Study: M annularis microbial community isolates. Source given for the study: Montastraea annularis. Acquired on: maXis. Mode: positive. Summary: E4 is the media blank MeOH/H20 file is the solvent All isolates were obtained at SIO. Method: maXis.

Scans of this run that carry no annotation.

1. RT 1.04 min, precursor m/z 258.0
BEGIN PEAKS
<235.0, 1000>
<216.9, 836>
<212.9, 655>
<235.9, 629>
<174.0, 621>
<217.9, 569>
<233.5, 569>
<216.6, 535>
<185.9, 500>
<182.5, 491>
<108.4, 474>
<181.5, 474>
<164.9, 466>
<208.4, 466>
<173.0, 457>
<258.0, 457>
<211.4, 448>
<100.3, 440>
END PEAKS

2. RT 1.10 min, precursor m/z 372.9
BEGIN PEAKS
<354.9, 1000>
<372.9, 481>
<336.9, 290>
<359.7, 255>
<355.9, 236>
<331.2, 207>
<320.9, 204>
<342.9, 204>
<332.4, 191>
<329.9, 182>
<354.6, 182>
<240.8, 178>
<285.0, 178>
<337.9, 169>
<307.4, 162>
<212.9, 159>
<339.9, 159>
<356.9, 159>
END PEAKS

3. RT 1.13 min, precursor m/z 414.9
BEGIN PEAKS
<378.9, 1000>
<413.3, 597>
<320.9, 488>
<311.8, 481>
<361.9, 481>
<351.9, 457>
<399.5, 442>
<359.9, 426>
<263.6, 419>
<284.9, 419>
<327.4, 411>
<169.1, 403>
<338.9, 395>
<365.1, 388>
<316.9, 380>
<238.9, 372>
<349.9, 372>
<369.4, 372>
END PEAKS

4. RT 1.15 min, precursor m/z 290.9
BEGIN PEAKS
<258.0, 1000>
<241.9, 717>
<269.9, 685>
<283.9, 685>
<195.9, 674>
<252.4, 663>
<222.9, 652>
<236.9, 630>
<253.9, 630>
<289.2, 630>
<212.9, 598>
<232.9, 598>
<214.1, 587>
<238.9, 587>
<225.9, 576>
<222.4, 565>
<233.2, 565>
<170.1, 554>
END PEAKS

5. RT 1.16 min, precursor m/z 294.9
BEGIN PEAKS
<276.0, 1000>
<234.0, 814>
<232.9, 794>
<281.9, 639>
<269.9, 619>
<214.9, 598>
<219.9, 587>
<259.9, 587>
<270.9, 587>
<260.4, 577>
<282.5, 577>
<289.4, 577>
<260.9, 567>
<258.9, 557>
<251.9, 546>
<230.9, 526>
<271.4, 526>
<295.0, 526>
END PEAKS

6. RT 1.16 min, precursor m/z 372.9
BEGIN PEAKS
<354.9, 1000>
<336.9, 339>
<372.9, 307>
<356.9, 260>
<270.4, 222>
<278.7, 206>
<306.9, 199>
<337.5, 196>
<341.0, 187>
<346.9, 184>
<245.1, 180>
<324.2, 180>
<327.9, 180>
<227.1, 177>
<325.5, 174>
<328.9, 174>
<333.9, 174>
<288.9, 171>
END PEAKS

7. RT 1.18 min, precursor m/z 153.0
BEGIN PEAKS
<134.9, 1000>
<153.0, 627>
<116.9, 477>
<135.9, 306>
<112.0, 254>
<115.4, 254>
<128.0, 223>
<128.3, 223>
<107.0, 212>
<101.0, 207>
<133.2, 202>
<134.5, 202>
<130.0, 187>
<132.0, 104>
<133.5, 93>
<129.5, 62>
<135.0, 57>
<132.1, 52>
END PEAKS

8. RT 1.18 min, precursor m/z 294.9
BEGIN PEAKS
<140.9, 1000>
<269.9, 991>
<261.4, 710>
<276.9, 701>
<294.9, 701>
<242.4, 664>
<254.9, 636>
<276.0, 636>
<234.9, 607>
<242.9, 598>
<289.6, 580>
<261.0, 570>
<181.0, 514>
<258.9, 514>
<197.9, 505>
<215.9, 505>
<279.9, 505>
<234.4, 486>
END PEAKS

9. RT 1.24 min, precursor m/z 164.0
BEGIN PEAKS
<134.0, 1000>
<136.9, 420>
<122.1, 413>
<125.0, 413>
<139.3, 392>
<143.0, 385>
<137.0, 364>
<151.6, 329>
<143.9, 315>
<116.5, 308>
<146.0, 308>
<107.0, 294>
<144.0, 280>
<120.1, 266>
<164.1, 259>
<132.1, 252>
<142.0, 238>
<116.9, 231>
END PEAKS

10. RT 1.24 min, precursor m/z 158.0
BEGIN PEAKS
<134.0, 1000>
<125.0, 669>
<107.0, 301>
<134.9, 294>
<107.0, 240>
<98.0, 220>
<134.5, 220>
<158.2, 220>
<108.0, 213>
<143.0, 209>
<145.5, 182>
<136.0, 172>
<116.9, 155>
<158.0, 152>
<125.0, 149>
<105.9, 145>
<118.0, 122>
<125.5, 44>
END PEAKS

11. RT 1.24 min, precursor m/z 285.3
BEGIN PEAKS
<269.9, 1000>
<260.9, 623>
<285.3, 449>
<268.0, 373>
<244.9, 322>
<273.9, 311>
<224.9, 301>
<242.9, 301>
<228.0, 286>
<248.4, 286>
<159.1, 281>
<226.9, 275>
<272.6, 265>
<212.9, 260>
<239.0, 260>
<249.9, 260>
<251.9, 260>
<227.1, 250>
END PEAKS

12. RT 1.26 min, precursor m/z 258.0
BEGIN PEAKS
<234.9, 1000>
<198.9, 631>
<232.9, 541>
<216.9, 439>
<221.4, 414>
<214.9, 404>
<241.9, 354>
<248.9, 354>
<212.5, 344>
<139.3, 328>
<258.0, 323>
<164.0, 303>
<223.9, 303>
<140.9, 293>
<214.4, 293>
<217.9, 283>
<198.8, 278>
<215.4, 273>
END PEAKS

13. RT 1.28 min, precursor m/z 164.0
BEGIN PEAKS
<134.0, 1000>
<164.0, 832>
<125.0, 781>
<144.0, 715>
<126.0, 649>
<107.0, 467>
<116.0, 467>
<140.5, 467>
<98.0, 431>
<143.0, 431>
<162.0, 431>
<118.9, 423>
<143.5, 387>
<132.0, 380>
<134.5, 380>
<134.5, 372>
<134.9, 372>
<116.9, 365>
END PEAKS

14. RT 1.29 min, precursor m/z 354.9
BEGIN PEAKS
<318.9, 1000>
<248.9, 914>
<276.9, 871>
<315.5, 667>
<331.2, 667>
<332.4, 645>
<213.9, 634>
<298.2, 634>
<223.0, 624>
<239.0, 624>
<290.4, 624>
<319.4, 613>
<123.1, 602>
<295.8, 602>
<306.4, 602>
<309.1, 591>
<320.9, 581>
<323.9, 548>
END PEAKS

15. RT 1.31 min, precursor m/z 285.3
BEGIN PEAKS
<269.9, 1000>
<270.4, 784>
<264.9, 591>
<236.9, 567>
<261.4, 532>
<216.9, 497>
<260.9, 474>
<252.9, 456>
<177.9, 404>
<244.9, 392>
<258.9, 380>
<225.1, 368>
<262.9, 363>
<225.9, 327>
<228.0, 327>
<270.9, 327>
<231.9, 322>
<240.6, 322>
END PEAKS

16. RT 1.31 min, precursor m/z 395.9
BEGIN PEAKS
<354.9, 1000>
<318.9, 980>
<312.4, 626>
<321.1, 616>
<377.9, 616>
<378.6, 616>
<300.9, 606>
<329.9, 606>
<336.9, 576>
<346.9, 556>
<354.8, 556>
<292.9, 545>
<327.9, 545>
<213.1, 525>
<381.8, 525>
<237.0, 515>
<318.9, 515>
<343.9, 515>
END PEAKS

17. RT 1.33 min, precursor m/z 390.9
BEGIN PEAKS
<349.9, 1000>
<358.9, 762>
<301.9, 634>
<331.5, 624>
<290.4, 614>
<338.9, 594>
<322.9, 574>
<325.8, 564>
<388.9, 564>
<302.9, 544>
<350.8, 544>
<380.4, 535>
<284.4, 525>
<352.9, 515>
<201.0, 505>
<297.9, 505>
<299.9, 505>
<354.9, 505>
END PEAKS

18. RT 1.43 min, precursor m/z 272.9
BEGIN PEAKS
<235.0, 1000>
<216.9, 543>
<260.9, 266>
<252.4, 214>
<258.0, 214>
<224.9, 199>
<225.9, 188>
<231.4, 188>
<270.9, 182>
<96.9, 173>
<222.2, 173>
<252.9, 171>
<246.8, 162>
<260.6, 162>
<271.2, 159>
<217.2, 156>
<250.9, 156>
<244.9, 153>
END PEAKS

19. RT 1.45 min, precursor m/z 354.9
BEGIN PEAKS
<258.9, 1000>
<230.9, 785>
<248.9, 661>
<336.9, 645>
<276.9, 604>
<302.9, 579>
<295.9, 521>
<194.9, 504>
<329.9, 504>
<253.9, 496>
<323.9, 479>
<246.4, 463>
<275.9, 455>
<320.9, 438>
<235.4, 430>
<278.9, 421>
<267.0, 413>
<291.4, 413>
END PEAKS

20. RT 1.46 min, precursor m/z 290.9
BEGIN PEAKS
<251.9, 1000>
<243.4, 583>
<232.9, 565>
<239.9, 565>
<264.6, 565>
<281.9, 548>
<240.0, 530>
<248.9, 504>
<284.9, 504>
<236.9, 496>
<250.9, 496>
<269.4, 496>
<199.9, 487>
<261.9, 487>
<263.9, 469>
<229.9, 461>
<290.9, 461>
<239.4, 452>
END PEAKS

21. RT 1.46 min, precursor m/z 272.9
BEGIN PEAKS
<235.0, 1000>
<232.9, 506>
<216.9, 437>
<269.9, 401>
<214.9, 376>
<258.0, 328>
<242.9, 292>
<261.5, 275>
<253.4, 263>
<253.5, 259>
<239.4, 251>
<251.9, 251>
<213.9, 243>
<226.9, 239>
<242.4, 235>
<230.9, 231>
<260.9, 227>
<241.9, 223>
END PEAKS

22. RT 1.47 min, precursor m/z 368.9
BEGIN PEAKS
<354.9, 1000>
<233.9, 549>
<317.1, 522>
<342.5, 522>
<292.9, 513>
<281.4, 504>
<269.9, 487>
<346.4, 478>
<342.4, 460>
<357.9, 460>
<329.9, 451>
<351.1, 451>
<323.2, 442>
<355.4, 442>
<369.2, 442>
<183.6, 434>
<299.1, 434>
<363.2, 434>
END PEAKS

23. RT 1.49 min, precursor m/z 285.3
BEGIN PEAKS
<260.9, 1000>
<261.9, 630>
<242.9, 582>
<205.6, 452>
<200.9, 445>
<269.4, 438>
<255.1, 384>
<216.9, 363>
<242.7, 349>
<243.2, 349>
<266.9, 349>
<103.0, 343>
<233.9, 343>
<270.4, 343>
<226.9, 336>
<251.1, 329>
<246.9, 322>
<253.4, 322>
END PEAKS

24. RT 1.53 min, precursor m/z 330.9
BEGIN PEAKS
<288.9, 1000>
<291.9, 694>
<317.9, 602>
<264.8, 583>
<303.2, 565>
<316.9, 565>
<290.9, 556>
<262.1, 546>
<270.4, 537>
<270.9, 519>
<292.4, 519>
<256.4, 500>
<278.4, 500>
<284.9, 500>
<251.9, 472>
<286.9, 472>
<299.9, 472>
<263.9, 463>
END PEAKS

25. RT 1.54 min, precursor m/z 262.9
BEGIN PEAKS
<244.9, 1000>
<261.1, 830>
<199.9, 802>
<216.9, 727>
<198.9, 717>
<222.9, 613>
<226.9, 613>
<238.9, 566>
<240.0, 557>
<231.4, 538>
<161.7, 519>
<221.9, 519>
<235.0, 519>
<169.1, 509>
<174.0, 490>
<211.9, 490>
<212.9, 490>
<229.0, 490>
END PEAKS

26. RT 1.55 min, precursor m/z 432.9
BEGIN PEAKS
<414.9, 1000>
<415.8, 733>
<357.2, 689>
<351.9, 678>
<361.1, 622>
<385.8, 622>
<390.4, 622>
<386.2, 578>
<396.2, 578>
<430.9, 567>
<432.9, 567>
<374.9, 544>
<334.4, 533>
<357.9, 533>
<337.9, 522>
<335.9, 511>
<364.9, 511>
<369.2, 511>
END PEAKS

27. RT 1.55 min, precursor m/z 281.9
BEGIN PEAKS
<269.9, 1000>
<260.9, 545>
<234.9, 509>
<208.9, 407>
<194.7, 395>
<198.1, 395>
<215.9, 395>
<190.9, 365>
<230.9, 365>
<264.9, 359>
<194.0, 353>
<261.4, 341>
<252.4, 329>
<270.4, 323>
<160.9, 317>
<165.2, 311>
<244.9, 305>
<139.4, 299>
END PEAKS

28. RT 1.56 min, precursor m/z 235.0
BEGIN PEAKS
<235.0, 1000>
<216.9, 290>
<198.9, 242>
<195.9, 160>
<191.9, 153>
<201.9, 143>
<214.9, 119>
<232.9, 108>
<182.9, 103>
<209.0, 99>
<218.5, 97>
<200.9, 96>
<229.3, 96>
<231.9, 91>
<177.0, 89>
<230.9, 89>
<213.9, 86>
<195.0, 85>
END PEAKS

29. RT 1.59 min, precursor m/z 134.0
BEGIN PEAKS
<134.0, 1000>
<125.0, 982>
<116.0, 788>
<116.9, 235>
<127.0, 212>
<107.0, 65>
<123.1, 53>
END PEAKS

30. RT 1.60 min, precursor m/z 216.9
BEGIN PEAKS
<200.9, 1000>
<195.0, 364>
<200.9, 330>
<175.9, 324>
<153.6, 312>
<208.4, 312>
<192.4, 306>
<212.0, 306>
<175.0, 295>
<208.1, 295>
<184.9, 283>
<191.9, 277>
<133.8, 272>
<154.0, 272>
<209.9, 272>
<211.0, 272>
<157.0, 260>
<162.0, 260>
END PEAKS

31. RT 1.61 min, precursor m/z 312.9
BEGIN PEAKS
<276.9, 1000>
<294.9, 602>
<312.9, 414>
<290.9, 361>
<258.9, 327>
<295.9, 296>
<269.9, 284>
<214.9, 247>
<313.2, 194>
<297.4, 182>
<235.0, 173>
<299.9, 173>
<185.9, 170>
<260.9, 170>
<268.9, 167>
<233.9, 164>
<271.6, 164>
<295.2, 164>
END PEAKS

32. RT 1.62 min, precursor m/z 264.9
BEGIN PEAKS
<244.9, 1000>
<235.9, 595>
<153.0, 543>
<262.9, 543>
<235.0, 480>
<216.9, 457>
<226.9, 410>
<203.2, 341>
<203.4, 324>
<164.5, 318>
<174.9, 318>
<241.6, 318>
<244.4, 301>
<154.9, 295>
<181.4, 295>
<199.0, 295>
<230.9, 295>
<248.9, 295>
END PEAKS

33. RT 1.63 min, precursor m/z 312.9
BEGIN PEAKS
<294.9, 1000>
<276.9, 657>
<258.9, 253>
<296.9, 234>
<254.9, 223>
<295.9, 218>
<312.9, 214>
<279.0, 190>
<277.9, 186>
<300.4, 166>
<272.9, 162>
<273.9, 146>
<289.4, 135>
<299.5, 124>
<298.9, 118>
<270.9, 116>
<310.7, 114>
<176.4, 113>
END PEAKS

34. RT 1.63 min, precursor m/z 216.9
BEGIN PEAKS
<191.9, 1000>
<192.9, 644>
<114.0, 488>
<202.0, 400>
<187.5, 394>
<166.4, 369>
<192.4, 363>
<158.0, 356>
<193.9, 356>
<199.9, 344>
<140.9, 337>
<171.0, 331>
<190.1, 331>
<171.6, 325>
<193.0, 312>
<164.9, 306>
<166.0, 306>
<172.0, 306>
END PEAKS

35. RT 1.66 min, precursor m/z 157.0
BEGIN PEAKS
<134.0, 1000>
<125.0, 388>
<107.0, 359>
<143.0, 328>
<116.0, 319>
<125.5, 256>
<117.0, 239>
<143.8, 193>
<137.9, 167>
<100.5, 164>
<116.5, 164>
<135.0, 161>
<99.4, 149>
<107.5, 147>
<143.0, 141>
<144.0, 141>
<120.9, 132>
<126.6, 129>
END PEAKS

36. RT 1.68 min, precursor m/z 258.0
BEGIN PEAKS
<234.9, 1000>
<253.0, 488>
<258.0, 374>
<198.9, 352>
<232.9, 292>
<134.0, 190>
<236.9, 190>
<220.9, 178>
<237.4, 175>
<212.9, 169>
<147.3, 166>
<173.9, 166>
<251.4, 160>
<210.0, 157>
<216.9, 157>
<235.8, 157>
<242.1, 157>
<185.9, 154>
END PEAKS

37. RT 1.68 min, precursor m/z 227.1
BEGIN PEAKS
<185.0, 1000>
<227.1, 674>
<175.0, 625>
<157.0, 418>
<208.0, 344>
<138.5, 317>
<224.0, 291>
<200.9, 278>
<194.0, 269>
<192.9, 264>
<187.9, 256>
<214.9, 247>
<183.9, 242>
<145.0, 229>
<157.0, 225>
<191.9, 225>
<203.9, 225>
<204.5, 225>
END PEAKS

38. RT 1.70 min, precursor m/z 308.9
BEGIN PEAKS
<242.9, 1000>
<290.9, 868>
<260.9, 764>
<245.9, 736>
<215.9, 642>
<250.4, 623>
<251.4, 538>
<254.9, 538>
<294.9, 519>
<274.9, 490>
<299.9, 490>
<261.9, 481>
<270.9, 481>
<229.9, 472>
<255.1, 472>
<257.8, 472>
<291.9, 472>
<269.9, 462>
END PEAKS

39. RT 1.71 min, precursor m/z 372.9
BEGIN PEAKS
<354.9, 1000>
<356.9, 375>
<306.9, 336>
<290.9, 293>
<298.9, 274>
<336.9, 266>
<355.9, 266>
<254.8, 239>
<337.9, 239>
<352.9, 235>
<350.9, 232>
<368.9, 228>
<232.6, 224>
<342.7, 224>
<300.9, 216>
<367.1, 216>
<302.2, 208>
<327.9, 208>
END PEAKS

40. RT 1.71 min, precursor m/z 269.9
BEGIN PEAKS
<253.0, 1000>
<252.4, 725>
<212.5, 681>
<211.9, 659>
<217.9, 648>
<222.9, 637>
<230.9, 626>
<221.9, 615>
<231.5, 615>
<120.1, 604>
<175.0, 593>
<216.9, 593>
<230.9, 583>
<233.9, 583>
<202.5, 561>
<254.8, 561>
<265.1, 549>
<228.9, 539>
END PEAKS

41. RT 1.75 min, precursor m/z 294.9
BEGIN PEAKS
<276.9, 1000>
<232.9, 976>
<134.9, 639>
<158.9, 631>
<230.9, 549>
<261.9, 508>
<265.9, 475>
<268.1, 451>
<233.9, 434>
<271.9, 426>
<294.9, 426>
<224.6, 418>
<242.9, 418>
<269.9, 418>
<258.0, 410>
<278.4, 410>
<258.9, 394>
<214.9, 385>
END PEAKS

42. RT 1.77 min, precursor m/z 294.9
BEGIN PEAKS
<214.9, 1000>
<270.9, 989>
<232.9, 903>
<258.9, 850>
<284.6, 753>
<258.0, 709>
<294.9, 709>
<280.9, 667>
<242.9, 634>
<250.9, 634>
<175.0, 624>
<249.4, 613>
<272.1, 602>
<245.4, 581>
<261.9, 581>
<276.0, 581>
<195.4, 570>
<206.9, 570>
END PEAKS

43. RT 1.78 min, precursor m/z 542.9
BEGIN PEAKS
<498.5, 1000>
<507.5, 724>
<428.9, 534>
<464.9, 466>
<465.9, 466>
<446.9, 448>
<447.9, 436>
<296.2, 417>
<508.0, 399>
<306.4, 344>
<379.4, 344>
<461.2, 344>
<436.5, 337>
<445.5, 337>
<500.5, 331>
<511.6, 331>
<419.5, 325>
<457.3, 325>
END PEAKS

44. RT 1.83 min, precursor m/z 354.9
BEGIN PEAKS
<194.9, 1000>
<329.9, 753>
<307.4, 720>
<355.2, 709>
<274.8, 667>
<249.9, 645>
<305.9, 634>
<121.1, 591>
<333.8, 591>
<315.0, 570>
<317.9, 559>
<237.9, 548>
<332.4, 538>
<321.4, 527>
<275.9, 516>
<295.9, 516>
<310.9, 516>
<272.8, 505>
END PEAKS

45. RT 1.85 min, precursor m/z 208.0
BEGIN PEAKS
<185.0, 1000>
<157.0, 803>
<175.0, 676>
<187.0, 584>
<167.0, 563>
<176.0, 528>
<203.0, 465>
<158.0, 437>
<141.0, 408>
<126.0, 394>
<196.0, 373>
<151.9, 366>
<183.5, 352>
<132.0, 345>
<165.0, 345>
<148.9, 338>
<183.0, 338>
<193.0, 338>
END PEAKS

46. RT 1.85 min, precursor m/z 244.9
BEGIN PEAKS
<230.9, 1000>
<226.0, 541>
<203.9, 447>
<213.9, 391>
<233.1, 391>
<153.0, 373>
<191.9, 373>
<221.0, 373>
<241.9, 354>
<215.1, 348>
<222.5, 348>
<191.6, 335>
<202.9, 335>
<223.2, 329>
<224.0, 323>
<189.1, 317>
<200.6, 317>
<209.6, 317>
END PEAKS

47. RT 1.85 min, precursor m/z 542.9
BEGIN PEAKS
<464.9, 1000>
<428.8, 938>
<392.8, 907>
<446.9, 887>
<465.9, 804>
<507.5, 804>
<410.8, 742>
<503.3, 701>
<366.0, 629>
<498.5, 629>
<499.0, 629>
<489.5, 598>
<467.0, 587>
<406.0, 577>
<510.5, 557>
<365.1, 536>
<413.8, 536>
<426.3, 516>
END PEAKS

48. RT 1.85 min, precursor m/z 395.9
BEGIN PEAKS
<338.9, 1000>
<379.9, 832>
<377.9, 720>
<354.9, 636>
<294.1, 607>
<378.9, 589>
<277.9, 570>
<370.9, 561>
<328.7, 542>
<341.9, 542>
<354.3, 542>
<344.9, 533>
<241.9, 523>
<359.0, 514>
<278.9, 505>
<288.9, 505>
<271.9, 495>
<291.9, 486>
END PEAKS

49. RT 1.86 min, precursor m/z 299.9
BEGIN PEAKS
<297.8, 1000>
<258.9, 824>
<248.9, 741>
<281.9, 704>
<276.9, 667>
<212.9, 648>
<194.9, 639>
<250.9, 611>
<266.9, 574>
<261.9, 565>
<218.5, 546>
<298.1, 546>
<251.7, 537>
<275.7, 537>
<300.0, 537>
<299.9, 528>
<209.0, 519>
<222.4, 519>
END PEAKS

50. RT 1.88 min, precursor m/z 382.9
BEGIN PEAKS
<353.4, 1000>
<360.4, 815>
<295.2, 790>
<313.2, 647>
<330.5, 580>
<331.2, 546>
<359.9, 521>
<382.6, 504>
<321.2, 487>
<355.9, 487>
<362.5, 479>
<258.0, 462>
<269.2, 445>
<306.9, 420>
<331.9, 412>
<336.9, 412>
<225.9, 403>
<346.9, 403>
END PEAKS

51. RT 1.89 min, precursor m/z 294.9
BEGIN PEAKS
<251.9, 1000>
<158.9, 929>
<230.9, 911>
<232.9, 732>
<258.0, 696>
<261.9, 661>
<294.9, 661>
<222.9, 625>
<253.0, 571>
<233.9, 554>
<267.9, 536>
<242.9, 518>
<249.9, 518>
<253.4, 518>
<281.4, 518>
<292.9, 518>
<176.9, 509>
<261.4, 482>
END PEAKS

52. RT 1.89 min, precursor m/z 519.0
BEGIN PEAKS
<507.5, 1000>
<426.8, 395>
<407.5, 365>
<349.9, 359>
<449.8, 359>
<467.8, 347>
<505.8, 347>
<449.2, 329>
<497.2, 329>
<302.5, 317>
<477.8, 317>
<440.8, 311>
<456.1, 311>
<408.8, 299>
<395.5, 293>
<472.8, 281>
<494.8, 281>
<428.8, 263>
END PEAKS

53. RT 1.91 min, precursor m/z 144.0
BEGIN PEAKS
<134.0, 1000>
<125.0, 617>
<134.5, 585>
<98.5, 396>
<130.0, 377>
<125.5, 370>
<116.0, 364>
<107.0, 338>
<104.0, 286>
<99.9, 266>
<99.0, 234>
<122.0, 234>
<135.0, 234>
<120.9, 201>
<125.2, 188>
<134.9, 169>
<122.0, 143>
<101.0, 130>
END PEAKS

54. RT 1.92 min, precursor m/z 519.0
BEGIN PEAKS
<498.5, 1000>
<483.3, 524>
<429.8, 516>
<433.3, 468>
<508.2, 452>
<423.5, 436>
<474.5, 427>
<431.3, 411>
<315.4, 403>
<371.8, 395>
<350.9, 387>
<414.5, 379>
<284.9, 363>
<457.8, 363>
<470.2, 363>
<475.8, 363>
<517.2, 355>
<329.9, 347>
END PEAKS

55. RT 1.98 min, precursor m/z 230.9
BEGIN PEAKS
<191.9, 1000>
<212.9, 934>
<186.6, 783>
<210.0, 745>
<230.9, 604>
<221.9, 585>
<182.9, 576>
<201.9, 566>
<207.1, 566>
<225.9, 566>
<216.9, 547>
<164.9, 509>
<213.9, 509>
<200.9, 481>
<197.6, 472>
<227.1, 462>
<187.1, 443>
<214.9, 443>
END PEAKS

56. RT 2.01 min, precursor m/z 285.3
BEGIN PEAKS
<244.9, 1000>
<271.9, 945>
<242.9, 835>
<261.9, 692>
<262.9, 659>
<281.9, 659>
<269.9, 648>
<249.4, 615>
<206.9, 604>
<270.9, 604>
<139.1, 593>
<191.9, 593>
<260.9, 593>
<267.9, 583>
<198.9, 571>
<192.0, 561>
<270.4, 549>
<283.1, 549>
END PEAKS

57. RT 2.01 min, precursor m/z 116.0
BEGIN PEAKS
<100.1, 1000>
<106.5, 588>
END PEAKS

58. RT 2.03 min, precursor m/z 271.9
BEGIN PEAKS
<269.9, 1000>
<260.9, 910>
<213.4, 850>
<214.9, 790>
<237.1, 710>
<236.9, 660>
<250.9, 640>
<258.9, 600>
<171.9, 590>
<241.4, 570>
<186.9, 560>
<225.4, 560>
<248.9, 560>
<174.0, 550>
<261.4, 550>
<270.4, 550>
<212.9, 540>
<230.9, 540>
END PEAKS

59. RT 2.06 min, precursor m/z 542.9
BEGIN PEAKS
<507.5, 1000>
<368.9, 710>
<466.9, 650>
<400.3, 620>
<460.0, 600>
<410.8, 590>
<430.9, 590>
<458.3, 580>
<399.8, 570>
<423.8, 570>
<180.9, 540>
<386.9, 540>
<532.8, 540>
<390.9, 530>
<508.0, 530>
<376.8, 500>
<447.9, 500>
<368.5, 490>
END PEAKS

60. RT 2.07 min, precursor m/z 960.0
BEGIN PEAKS
<960.0, 1000>
<864.6, 464>
<832.6, 427>
<788.4, 326>
<855.6, 326>
<719.7, 304>
<841.3, 304>
<368.9, 297>
<829.1, 297>
<386.9, 290>
<901.6, 290>
<835.7, 283>
<960.1, 261>
<851.6, 239>
<545.7, 232>
<568.8, 210>
<615.7, 203>
<920.3, 181>
END PEAKS

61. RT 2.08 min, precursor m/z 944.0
BEGIN PEAKS
<944.0, 1000>
<227.0, 635>
<840.3, 496>
<465.8, 469>
<816.6, 452>
<808.6, 383>
<867.1, 383>
<757.2, 365>
<871.8, 348>
<859.1, 330>
<841.6, 296>
<795.7, 209>
<740.2, 200>
<939.8, 200>
<944.1, 200>
<909.7, 165>
<924.7, 113>
<713.0, 96>
END PEAKS

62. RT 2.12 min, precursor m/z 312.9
BEGIN PEAKS
<294.9, 1000>
<276.9, 626>
<312.9, 487>
<258.9, 280>
<277.9, 245>
<295.9, 226>
<290.9, 201>
<254.9, 182>
<156.9, 162>
<232.9, 157>
<246.4, 150>
<270.9, 148>
<280.4, 148>
<265.4, 146>
<300.4, 146>
<313.1, 143>
<206.9, 139>
<236.9, 139>
END PEAKS

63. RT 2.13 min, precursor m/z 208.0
BEGIN PEAKS
<185.0, 1000>
<175.0, 642>
<167.0, 495>
<187.0, 484>
<184.0, 342>
<190.1, 311>
<126.0, 305>
<178.0, 300>
<192.4, 300>
<193.1, 300>
<201.0, 300>
<201.4, 295>
<157.9, 290>
<165.0, 284>
<166.0, 284>
<176.0, 284>
<202.0, 284>
<152.9, 279>
END PEAKS

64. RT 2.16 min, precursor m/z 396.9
BEGIN PEAKS
<377.9, 1000>
<378.9, 736>
<379.9, 691>
<395.2, 655>
<329.9, 627>
<340.0, 609>
<374.2, 582>
<346.2, 573>
<237.4, 545>
<354.2, 527>
<336.9, 518>
<359.9, 509>
<370.6, 509>
<350.9, 482>
<365.5, 482>
<282.5, 473>
<300.8, 473>
<314.9, 473>
END PEAKS

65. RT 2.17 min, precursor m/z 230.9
BEGIN PEAKS
<191.9, 1000>
<200.9, 851>
<132.9, 710>
<214.9, 636>
<177.6, 617>
<226.1, 580>
<203.9, 570>
<191.0, 551>
<168.9, 523>
<164.9, 514>
<175.9, 514>
<221.2, 505>
<227.1, 495>
<158.9, 486>
<210.0, 477>
<229.2, 477>
<169.9, 467>
<191.0, 467>
END PEAKS

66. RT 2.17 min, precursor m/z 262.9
BEGIN PEAKS
<244.9, 1000>
<235.0, 717>
<226.9, 659>
<199.0, 538>
<221.1, 393>
<191.6, 376>
<252.4, 364>
<206.9, 347>
<146.9, 341>
<175.0, 341>
<179.9, 335>
<219.0, 330>
<237.9, 330>
<186.9, 306>
<201.0, 306>
<195.4, 301>
<169.6, 295>
<254.9, 295>
END PEAKS

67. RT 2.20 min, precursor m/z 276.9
BEGIN PEAKS
<235.0, 1000>
<199.0, 988>
<216.9, 792>
<198.9, 762>
<258.0, 756>
<253.0, 625>
<180.9, 536>
<236.9, 536>
<195.9, 500>
<231.9, 488>
<217.0, 476>
<134.9, 464>
<153.0, 447>
<236.0, 435>
<255.0, 435>
<212.9, 417>
<173.4, 369>
<274.9, 351>
END PEAKS

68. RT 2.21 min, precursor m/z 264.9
BEGIN PEAKS
<244.9, 1000>
<216.9, 862>
<235.0, 640>
<263.0, 603>
<230.9, 556>
<198.9, 550>
<157.4, 307>
<231.9, 302>
<171.0, 296>
<150.1, 281>
<135.2, 270>
<183.9, 270>
<214.9, 265>
<253.9, 265>
<228.9, 259>
<101.5, 254>
<125.9, 254>
<217.9, 254>
END PEAKS

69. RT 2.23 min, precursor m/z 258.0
BEGIN PEAKS
<235.0, 1000>
<232.9, 617>
<236.9, 455>
<216.9, 330>
<253.0, 321>
<202.9, 302>
<226.9, 297>
<224.9, 287>
<226.0, 278>
<173.5, 273>
<185.2, 273>
<253.0, 268>
<187.9, 263>
<215.9, 263>
<200.1, 258>
<214.9, 258>
<221.9, 258>
<236.0, 258>
END PEAKS

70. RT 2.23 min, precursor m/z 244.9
BEGIN PEAKS
<239.9, 1000>
<221.9, 731>
<212.9, 508>
<244.9, 454>
<175.5, 446>
<161.0, 438>
<230.9, 415>
<193.6, 408>
<203.9, 408>
<222.0, 408>
<232.9, 408>
<182.9, 400>
<219.9, 392>
<228.5, 392>
<231.4, 392>
<211.9, 385>
<226.1, 385>
<135.0, 377>
END PEAKS

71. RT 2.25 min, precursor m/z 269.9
BEGIN PEAKS
<228.9, 1000>
<269.9, 792>
<268.0, 646>
<237.1, 615>
<239.9, 615>
<264.9, 594>
<248.1, 583>
<199.0, 562>
<222.4, 562>
<229.4, 562>
<184.9, 552>
<230.9, 552>
<267.9, 552>
<141.0, 542>
<174.9, 542>
<233.4, 531>
<183.9, 510>
<250.9, 510>
END PEAKS

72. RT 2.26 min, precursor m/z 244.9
BEGIN PEAKS
<230.9, 1000>
<244.9, 386>
<221.9, 358>
<212.5, 260>
<218.6, 260>
<235.0, 260>
<184.0, 246>
<222.2, 246>
<222.9, 246>
<171.1, 242>
<215.4, 237>
<216.9, 237>
<223.9, 237>
<165.4, 228>
<189.1, 228>
<200.9, 223>
<224.9, 223>
<212.9, 214>
END PEAKS

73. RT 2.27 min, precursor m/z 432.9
BEGIN PEAKS
<432.9, 1000>
<370.9, 633>
<415.9, 623>
<371.8, 612>
<344.9, 592>
<392.8, 592>
<230.9, 582>
<355.5, 561>
<430.9, 561>
<317.3, 521>
<362.8, 521>
<375.9, 510>
<295.8, 490>
<370.4, 490>
<166.2, 479>
<290.9, 479>
<328.9, 469>
<269.9, 459>
END PEAKS

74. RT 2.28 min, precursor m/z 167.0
BEGIN PEAKS
<126.0, 1000>
<144.0, 367>
<125.0, 265>
<136.0, 252>
<154.5, 243>
<103.1, 226>
<116.0, 226>
<143.5, 208>
<143.0, 186>
<158.0, 173>
<107.0, 159>
<114.3, 155>
<145.5, 155>
<140.9, 71>
END PEAKS
